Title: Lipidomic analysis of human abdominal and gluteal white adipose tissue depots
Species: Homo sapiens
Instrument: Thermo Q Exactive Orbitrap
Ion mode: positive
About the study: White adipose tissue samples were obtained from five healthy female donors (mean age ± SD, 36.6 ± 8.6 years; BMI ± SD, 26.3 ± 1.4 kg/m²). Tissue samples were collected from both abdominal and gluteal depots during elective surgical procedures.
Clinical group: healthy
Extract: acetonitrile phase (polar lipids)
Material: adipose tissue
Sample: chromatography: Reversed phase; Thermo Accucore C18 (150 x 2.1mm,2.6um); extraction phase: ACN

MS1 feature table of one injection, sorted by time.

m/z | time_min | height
908.4993 | 12.51 | 2.4e5
621.4511 | 12.51 | 1.7e5
857.5015 | 12.51 | 1.6e5
941.7096 | 12.51 | 1.3e5
372.1369 | 12.51 | 9.6e4
615.9588 | 12.51 | 7.0e4
391.1079 | 12.51 | 6.3e4
647.3839 | 12.51 | 5.9e4
340.3943 | 12.51 | 5.7e4
939.7644 | 12.56 | 5.1e5
437.3468 | 12.56 | 3.3e5
774.6302 | 12.56 | 2.9e5
934.8095 | 12.56 | 2.1e5
784.6232 | 12.56 | 8.0e4
261.0929 | 12.56 | 6.5e4
404.3014 | 12.56 | 5.9e4
593.9454 | 12.61 | 7.5e4
390.3226 | 12.61 | 6.4e4
363.3110 | 12.61 | 6.0e4
833.6517 | 12.65 | 4.8e5
968.7110 | 12.65 | 2.7e5
913.7479 | 12.65 | 2.0e5
372.0669 | 12.65 | 8.5e4
826.5732 | 12.70 | 1.8e5
895.5772 | 12.70 | 1.7e5
772.5870 | 12.70 | 1.2e5
557.4460 | 12.70 | 5.9e4
341.2331 | 12.70 | 5.9e4
788.5420 | 12.74 | 3.1e5
788.5574 | 12.74 | 2.7e5
946.5755 | 12.74 | 2.0e5
868.5572 | 12.74 | 1.2e5
1014.5619 | 12.74 | 9.7e4
690.5391 | 12.74 | 7.9e4
781.9834 | 12.74 | 7.0e4
488.3596 | 12.74 | 6.6e4
306.8525 | 12.78 | 7.7e4
457.2742 | 12.78 | 7.0e4
640.8963 | 12.78 | 6.1e4
776.5578 | 12.83 | 3.6e5
798.5392 | 12.83 | 1.9e5
724.9698 | 12.83 | 7.7e4
505.3914 | 12.83 | 7.1e4
374.0639 | 12.83 | 7.0e4
409.2727 | 12.83 | 5.5e4
922.2924 | 12.87 | 4.6e5
799.6404 | 12.87 | 7.6e4
652.5525 | 12.92 | 1.5e5
609.5947 | 12.92 | 1.4e5
566.5526 | 12.92 | 1.3e5
603.4975 | 12.92 | 8.4e4
389.2551 | 12.92 | 8.2e4
738.6237 | 12.92 | 8.1e4
790.5346 | 12.96 | 5.1e5
716.5608 | 12.96 | 4.7e5
944.7081 | 12.96 | 1.7e5
858.5225 | 12.96 | 1.7e5
849.6085 | 12.96 | 1.5e5
907.7016 | 12.96 | 9.4e4
414.1839 | 12.96 | 9.0e4
837.6217 | 12.96 | 7.7e4
647.3848 | 12.96 | 6.5e4
918.6967 | 13.01 | 4.3e5
712.6105 | 13.01 | 1.0e5
875.6248 | 13.01 | 9.1e4
306.2433 | 13.01 | 6.0e4
426.8428 | 13.05 | 7.6e4
892.7972 | 13.05 | 6.0e4
714.5896 | 13.10 | 1.8e5
436.8719 | 13.10 | 1.4e5
614.5363 | 13.10 | 1.4e5
619.4923 | 13.10 | 1.2e5
475.4160 | 13.14 | 4.1e5
419.3529 | 13.14 | 1.5e5
531.4783 | 13.14 | 1.3e5
562.5213 | 13.14 | 1.1e5
572.8491 | 13.14 | 7.7e4
881.6868 | 13.14 | 6.8e4
526.8655 | 13.14 | 6.3e4
314.2780 | 13.14 | 5.3e4
776.6180 | 13.19 | 2.5e5
802.5739 | 13.19 | 1.5e5
358.8548 | 13.19 | 9.1e4
831.6976 | 13.23 | 2.1e5
494.8314 | 13.23 | 6.9e4
516.3913 | 13.23 | 5.1e4
825.6897 | 13.28 | 9.3e4
821.6534 | 13.28 | 9.2e4
317.8863 | 13.32 | 7.6e4
480.8422 | 13.37 | 6.4e4
453.8627 | 13.37 | 5.7e4
986.7238 | 13.41 | 2.9e5
846.6240 | 13.41 | 2.9e5
521.9935 | 13.41 | 9.0e4
850.6713 | 13.41 | 8.4e4
757.5959 | 13.41 | 8.0e4
385.8739 | 13.41 | 7.9e4
408.9198 | 13.41 | 6.7e4
802.6337 | 13.46 | 2.9e5
368.8836 | 13.46 | 1.9e5
742.6210 | 13.46 | 9.3e4
682.8077 | 13.46 | 5.3e4
603.5235 | 13.51 | 3.8e5
698.5945 | 13.51 | 1.7e5
818.1908 | 13.51 | 1.5e5
504.8613 | 13.51 | 1.0e5
483.3428 | 13.51 | 8.8e4
643.5293 | 13.55 | 5.1e5
638.5738 | 13.55 | 5.1e5
596.6108 | 13.55 | 1.8e5
756.6367 | 13.55 | 1.2e5
838.8403 | 13.55 | 6.5e4
439.8731 | 13.55 | 6.1e4
725.4705 | 13.55 | 5.9e4
548.8300 | 13.55 | 4.9e4
365.1063 | 13.60 | 3.0e5
1108.7751 | 13.60 | 1.7e5
360.1513 | 13.60 | 6.5e4
374.0641 | 13.60 | 5.3e4
278.8941 | 13.60 | 5.1e4
780.5922 | 13.64 | 4.7e5
577.5203 | 13.64 | 1.3e5
339.2899 | 13.64 | 1.2e5
762.6551 | 13.64 | 6.6e4
571.9326 | 13.64 | 6.3e4
842.5282 | 13.69 | 1.6e5
821.6530 | 13.73 | 2.7e5
795.6395 | 13.73 | 2.1e5
824.6554 | 13.73 | 1.0e5
905.7654 | 13.73 | 6.5e4
370.2959 | 13.73 | 6.0e4
591.4977 | 13.78 | 3.8e5
586.5428 | 13.78 | 1.9e5
299.0626 | 13.78 | 1.3e5
816.5705 | 13.78 | 9.0e4
659.4839 | 13.78 | 8.8e4
773.5491 | 13.78 | 6.8e4
459.3036 | 13.78 | 6.2e4
640.8361 | 13.78 | 5.8e4
551.5046 | 13.78 | 5.6e4
628.5530 | 13.82 | 4.4e5
774.6356 | 13.82 | 4.1e5
633.5088 | 13.82 | 3.0e5
910.7222 | 13.82 | 6.1e4
704.5556 | 13.87 | 8.1e4
561.1112 | 13.87 | 6.0e4
682.8079 | 13.87 | 5.6e4
997.3133 | 13.91 | 2.3e5
996.3126 | 13.91 | 2.2e5
272.9452 | 13.91 | 1.2e5
390.3227 | 13.91 | 6.6e4
756.5922 | 13.96 | 2.8e5
748.6230 | 13.96 | 2.4e5
903.6563 | 13.96 | 2.2e5
971.6457 | 13.96 | 8.9e4
946.7234 | 14.05 | 2.8e5
646.6156 | 14.05 | 1.9e5
668.5981 | 14.05 | 1.8e5
970.7294 | 14.09 | 4.5e5
726.6256 | 14.09 | 9.0e4
654.5689 | 14.14 | 2.9e5
659.5240 | 14.14 | 2.3e5
920.7138 | 14.14 | 1.6e5
797.6280 | 14.14 | 1.4e5
495.8351 | 14.14 | 5.3e4
816.6493 | 14.18 | 3.0e5
792.6735 | 14.18 | 1.0e5
766.6574 | 14.23 | 1.5e5
526.8657 | 14.23 | 5.8e4
706.6003 | 14.27 | 1.6e5
827.7026 | 14.32 | 4.9e5
904.7628 | 14.32 | 1.4e5
909.7184 | 14.32 | 1.2e5
459.3033 | 14.32 | 7.0e4
257.1002 | 14.32 | 6.7e4
293.1739 | 14.32 | 5.9e4
255.1962 | 14.32 | 5.0e4
271.1899 | 14.32 | 4.9e4
946.7278 | 14.36 | 3.8e5
681.4217 | 14.36 | 1.5e5
740.6415 | 14.36 | 1.4e5
774.6019 | 14.36 | 1.1e5
680.5838 | 14.41 | 3.8e5
685.5392 | 14.41 | 3.0e5
701.4112 | 14.41 | 2.3e5
791.6356 | 14.41 | 1.1e5
894.6315 | 14.41 | 8.5e4
867.6097 | 14.41 | 7.1e4
306.2433 | 14.41 | 6.0e4
307.1907 | 14.41 | 5.6e4
877.6403 | 14.45 | 3.1e5
945.6276 | 14.45 | 1.3e5
1013.6151 | 14.45 | 8.3e4
724.9685 | 14.45 | 8.0e4
365.2785 | 14.45 | 6.9e4
363.2287 | 14.45 | 5.9e4
453.3992 | 14.45 | 5.9e4
584.5265 | 14.45 | 5.3e4
483.9825 | 14.50 | 1.1e5
317.1157 | 14.50 | 9.3e4
